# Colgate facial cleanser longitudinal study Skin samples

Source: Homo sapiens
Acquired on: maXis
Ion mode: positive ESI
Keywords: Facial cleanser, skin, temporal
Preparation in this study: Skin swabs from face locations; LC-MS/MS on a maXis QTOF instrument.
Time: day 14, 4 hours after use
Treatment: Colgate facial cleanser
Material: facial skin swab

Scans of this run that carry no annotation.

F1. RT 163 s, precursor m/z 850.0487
Peak m/z, intensity
264.164, 5
319.935, 9
431.946, 8
543.959, 16
583.980, 9
675.973, 15
693.985, 6
807.997, 100
809.005, 11
850.046, 43

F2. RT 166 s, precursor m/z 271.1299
Peak m/z, intensity
109.099, 23
189.038, 40
205.089, 25
207.057, 33
227.107, 24
229.218, 78
233.070, 31
249.115, 100
253.140, 35
271.129, 89

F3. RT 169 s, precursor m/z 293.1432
Peak m/z, intensity
109.065, 29
121.008, 30
122.023, 31
183.103, 22
207.056, 24
217.158, 25
227.098, 32
251.118, 19
274.109, 26
293.143, 100

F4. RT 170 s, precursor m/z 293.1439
Peak m/z, intensity
89.059, 12
134.006, 12
166.086, 15
179.141, 13
233.069, 48
251.083, 24
275.013, 12
277.097, 23
284.134, 12
293.142, 100

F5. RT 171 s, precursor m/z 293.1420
Peak m/z, intensity
133.084, 36
149.132, 28
163.028, 29
177.114, 48
189.042, 32
213.128, 27
233.073, 80
271.136, 50
277.106, 28
293.142, 100

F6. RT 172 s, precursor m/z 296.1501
Peak m/z, intensity
89.061, 100
133.088, 88
151.098, 19
168.076, 21
177.116, 29
199.122, 23
237.224, 45
255.223, 25
279.118, 22
296.152, 49

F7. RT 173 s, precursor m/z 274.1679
Peak m/z, intensity
133.091, 100
157.103, 28
177.107, 40
210.177, 18
227.976, 26
233.987, 34
257.184, 58
274.171, 31

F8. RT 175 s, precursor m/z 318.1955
Peak m/z, intensity
89.058, 60
104.107, 21
133.085, 100
151.096, 21
177.109, 43
178.118, 25
195.126, 22
199.127, 28
277.219, 25
301.154, 38

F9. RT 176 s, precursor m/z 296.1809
Peak m/z, intensity
89.060, 43
99.078, 14
133.086, 100
155.102, 29
177.111, 79
213.008, 24
221.138, 14
253.087, 16
265.164, 16
279.136, 30

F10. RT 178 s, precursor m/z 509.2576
Peak m/z, intensity
151.039, 5
152.022, 4
181.050, 43
219.099, 4
267.154, 60
268.159, 7
325.089, 6
507.197, 4
507.276, 5
509.255, 100

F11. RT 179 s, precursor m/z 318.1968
Peak m/z, intensity
89.060, 44
107.073, 14
124.075, 12
133.085, 100
155.094, 7
177.112, 55
221.141, 10
223.136, 6
239.151, 7
283.183, 12

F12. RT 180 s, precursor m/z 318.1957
Peak m/z, intensity
89.060, 81
90.065, 10
133.086, 100
134.092, 13
151.095, 8
177.110, 35
178.108, 6
221.137, 15
265.160, 8
309.198, 7

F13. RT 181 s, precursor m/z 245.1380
Peak m/z, intensity
95.048, 14
189.116, 30
207.137, 23
211.140, 18
227.131, 21
233.065, 14
245.142, 100

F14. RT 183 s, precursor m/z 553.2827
Peak m/z, intensity
153.028, 3
167.068, 5
177.096, 5
211.093, 7
235.096, 3
248.064, 3
307.156, 3
351.126, 4
551.262, 3
553.284, 100

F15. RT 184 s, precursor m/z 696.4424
Peak m/z, intensity
89.059, 5
133.085, 21
177.114, 10
221.134, 3
253.139, 3
549.170, 3
679.407, 19
680.397, 3
694.393, 2
696.445, 100

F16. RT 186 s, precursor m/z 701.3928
Peak m/z, intensity
167.107, 14
229.128, 15
239.129, 16
325.189, 11
359.081, 11
395.205, 16
423.183, 12
443.099, 12
699.346, 12
701.385, 100

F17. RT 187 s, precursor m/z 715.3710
Peak m/z, intensity
167.104, 7
169.088, 8
238.108, 6
319.117, 6
334.225, 6
426.154, 7
517.307, 6
657.366, 7
658.362, 15
715.371, 100

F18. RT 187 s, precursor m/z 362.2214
Peak m/z, intensity
89.062, 67
131.068, 10
133.086, 100
151.143, 9
175.098, 12
177.113, 69
221.138, 16
243.164, 10
266.172, 10
283.175, 9

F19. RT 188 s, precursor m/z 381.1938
Peak m/z, intensity
89.059, 100
133.087, 88
177.113, 72
203.028, 36
233.069, 39
277.100, 39
303.173, 30
365.150, 44
373.213, 81
381.190, 48

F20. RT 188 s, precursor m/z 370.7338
Peak m/z, intensity
89.061, 59
103.036, 19
125.094, 12
133.085, 67
134.086, 17
177.113, 100
265.161, 14
283.176, 15
327.198, 15
369.221, 15

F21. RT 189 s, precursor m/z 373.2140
Peak m/z, intensity
89.060, 55
103.037, 28
133.087, 90
175.145, 26
177.111, 100
188.099, 24
217.045, 30
265.173, 38
283.175, 44
303.153, 27

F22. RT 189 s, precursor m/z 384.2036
Peak m/z, intensity
83.048, 11
89.058, 29
127.072, 10
131.073, 10
133.084, 100
177.112, 89
211.107, 10
213.115, 13
221.131, 13
384.201, 81

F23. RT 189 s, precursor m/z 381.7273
Peak m/z, intensity
89.061, 100
103.040, 29
133.086, 81
177.112, 68
184.103, 23
232.079, 19
232.120, 18
240.124, 24
273.210, 18
380.212, 19

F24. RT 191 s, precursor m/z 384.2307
Peak m/z, intensity
87.044, 7
89.058, 39
133.085, 100
177.110, 75
179.125, 6
199.121, 8
221.138, 22
239.143, 12
283.174, 13
371.226, 7

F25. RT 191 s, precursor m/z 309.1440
Peak m/z, intensity
89.057, 1
121.043, 1
179.103, 1
273.123, 2
285.070, 2
291.130, 59
292.143, 7
293.144, 1
307.146, 3
309.142, 100

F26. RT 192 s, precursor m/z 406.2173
Peak m/z, intensity
89.060, 67
133.085, 100
176.099, 17
177.113, 98
221.134, 33
232.123, 20
351.240, 17
391.228, 17
395.215, 21
404.240, 24

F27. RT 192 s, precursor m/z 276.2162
Peak m/z, intensity
95.080, 11
118.089, 24
164.093, 13
174.068, 10
217.156, 17
219.101, 11
233.128, 14
234.979, 10
241.186, 12
276.215, 100

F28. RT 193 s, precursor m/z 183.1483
Peak m/z, intensity
109.106, 52
113.961, 27
125.056, 15
131.977, 20
156.134, 48
159.970, 61
165.093, 20
183.151, 100

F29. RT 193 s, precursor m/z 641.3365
Peak m/z, intensity
79.054, 15
101.059, 19
105.074, 17
125.063, 14
143.156, 18
176.101, 16
336.189, 19
343.134, 17
630.074, 17
641.335, 100

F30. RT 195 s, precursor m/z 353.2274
Peak m/z, intensity
99.042, 6
133.061, 5
135.081, 4
138.119, 5
163.111, 5
249.147, 5
283.029, 5
335.210, 5
351.197, 17
353.227, 100

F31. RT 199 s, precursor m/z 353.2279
Peak m/z, intensity
89.061, 21
135.079, 14
217.095, 13
221.143, 13
265.168, 18
283.163, 18
335.213, 22
351.177, 29
351.207, 45
353.227, 100

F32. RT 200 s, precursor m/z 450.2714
Peak m/z, intensity
89.059, 88
133.086, 100
134.091, 15
161.061, 14
177.113, 60
221.137, 23
239.143, 19
309.190, 13
311.211, 12
450.272, 14

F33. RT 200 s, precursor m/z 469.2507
Peak m/z, intensity
89.058, 35
133.086, 100
177.110, 57
221.138, 52
230.150, 28
239.149, 24
450.272, 25
461.771, 37
467.259, 84
469.244, 22

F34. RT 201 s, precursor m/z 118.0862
Peak m/z, intensity
118.031, 21
118.084, 100
118.125, 25
118.147, 5

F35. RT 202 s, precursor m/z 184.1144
Peak m/z, intensity
116.004, 49
143.954, 13
145.014, 27
159.973, 55
161.102, 100
179.000, 22
179.109, 58
184.114, 98

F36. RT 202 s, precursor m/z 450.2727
Peak m/z, intensity
89.057, 25
103.042, 30
133.087, 100
134.087, 26
139.052, 27
143.026, 21
181.080, 23
244.133, 25
389.707, 22
433.226, 22

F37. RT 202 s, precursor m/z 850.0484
Peak m/z, intensity
151.078, 5
170.100, 5
232.146, 5
250.913, 5
429.949, 6
563.963, 5
675.982, 16
808.002, 100
808.996, 17
850.047, 32

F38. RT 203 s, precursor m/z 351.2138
Peak m/z, intensity
115.078, 3
237.112, 3
245.193, 4
255.225, 4
265.149, 4
327.159, 5
333.215, 6
334.206, 4
349.200, 3
351.212, 100

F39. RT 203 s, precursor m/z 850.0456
Peak m/z, intensity
97.068, 4
261.135, 4
451.945, 6
543.966, 8
563.957, 5
655.969, 6
675.976, 9
808.003, 100
808.999, 15
850.040, 45

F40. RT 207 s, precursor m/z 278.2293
Peak m/z, intensity
147.136, 10
177.093, 12
177.150, 10
186.182, 27
191.085, 11
217.106, 10
260.065, 14
261.186, 12
262.141, 10
278.225, 100

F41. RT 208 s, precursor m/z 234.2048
Peak m/z, intensity
135.081, 18
186.181, 31
215.063, 12
234.203, 100

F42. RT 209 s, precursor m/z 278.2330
Peak m/z, intensity
95.087, 13
137.096, 12
149.097, 12
186.184, 24
207.072, 12
231.076, 11
234.173, 13
243.181, 13
273.134, 9
278.231, 100

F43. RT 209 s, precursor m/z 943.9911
Peak m/z, intensity
95.050, 8
107.086, 8
181.047, 14
193.118, 9
210.129, 8
235.137, 12
351.217, 12
393.224, 8
482.286, 9
943.986, 100

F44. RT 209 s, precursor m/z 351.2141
Peak m/z, intensity
151.020, 10
161.130, 8
184.070, 11
186.117, 9
236.095, 9
327.163, 10
333.211, 26
334.162, 9
349.200, 13
351.214, 100

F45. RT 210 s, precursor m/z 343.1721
Peak m/z, intensity
83.086, 13
123.065, 15
163.073, 14
169.119, 14
181.055, 19
259.019, 11
307.096, 15
308.219, 13
326.093, 11
343.170, 100

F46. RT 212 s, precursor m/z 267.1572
Peak m/z, intensity
139.077, 31
163.103, 10
179.094, 14
179.138, 20
207.145, 17
249.139, 19
265.145, 23
267.155, 100

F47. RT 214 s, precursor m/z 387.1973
Peak m/z, intensity
89.057, 4
131.069, 2
133.084, 11
143.108, 2
182.048, 2
221.140, 3
279.150, 2
284.217, 2
313.141, 2
387.197, 100

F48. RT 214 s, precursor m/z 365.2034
Peak m/z, intensity
99.076, 26
151.096, 32
169.104, 27
215.126, 45
223.129, 26
251.125, 30
259.137, 28
271.125, 28
317.203, 30
347.203, 100

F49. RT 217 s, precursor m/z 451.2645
Peak m/z, intensity
115.078, 12
133.088, 15
177.111, 11
221.146, 11
225.144, 9
239.129, 9
368.117, 10
394.224, 10
449.243, 24
451.266, 100

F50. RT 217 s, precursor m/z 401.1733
Peak m/z, intensity
89.062, 7
142.091, 7
153.052, 9
159.078, 9
183.102, 8
297.108, 7
383.157, 11
383.174, 13
399.159, 10
401.178, 100

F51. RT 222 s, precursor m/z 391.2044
Peak m/z, intensity
96.087, 13
167.037, 17
177.124, 16
199.136, 14
215.118, 13
223.141, 16
233.081, 16
364.247, 16
389.247, 100
391.202, 46

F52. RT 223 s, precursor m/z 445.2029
Peak m/z, intensity
133.087, 31
134.089, 11
177.109, 21
231.109, 11
265.159, 11
275.104, 20
331.154, 11
367.206, 11
443.227, 22
445.202, 100

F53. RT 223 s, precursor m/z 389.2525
Peak m/z, intensity
149.021, 11
162.100, 12
197.013, 14
201.071, 12
215.068, 10
335.235, 9
337.111, 12
358.165, 12
359.153, 12
389.257, 100

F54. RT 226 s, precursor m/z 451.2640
Peak m/z, intensity
133.086, 10
203.139, 11
309.121, 10
333.162, 11
415.241, 12
432.242, 12
434.222, 14
434.268, 11
449.256, 46
451.265, 100

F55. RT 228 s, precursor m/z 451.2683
Peak m/z, intensity
162.061, 19
164.083, 22
251.127, 44
316.212, 21
333.161, 22
341.324, 19
347.217, 19
433.263, 22
449.252, 45
451.266, 100

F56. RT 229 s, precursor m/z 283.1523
Peak m/z, intensity
81.072, 62
109.060, 57
125.099, 68
127.113, 78
135.118, 90
209.122, 100
223.086, 76
249.151, 71
265.252, 95
266.263, 68

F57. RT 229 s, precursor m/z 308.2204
Peak m/z, intensity
121.100, 16
147.123, 16
167.106, 13
215.138, 11
262.212, 23
290.207, 38
291.188, 6
308.225, 100

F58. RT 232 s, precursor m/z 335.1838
Peak m/z, intensity
141.092, 9
167.071, 9
233.144, 8
242.071, 13
255.118, 8
275.202, 10
299.158, 12
319.191, 33
331.234, 13
335.179, 100

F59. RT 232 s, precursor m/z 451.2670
Peak m/z, intensity
89.061, 21
139.111, 18
177.108, 31
245.149, 18
249.148, 19
265.138, 25
416.250, 17
449.216, 22
449.243, 33
451.264, 100

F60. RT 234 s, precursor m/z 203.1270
Peak m/z, intensity
97.105, 9
125.063, 9
125.094, 19
125.894, 3
175.088, 9
185.116, 12
189.112, 10
192.146, 10
203.125, 100
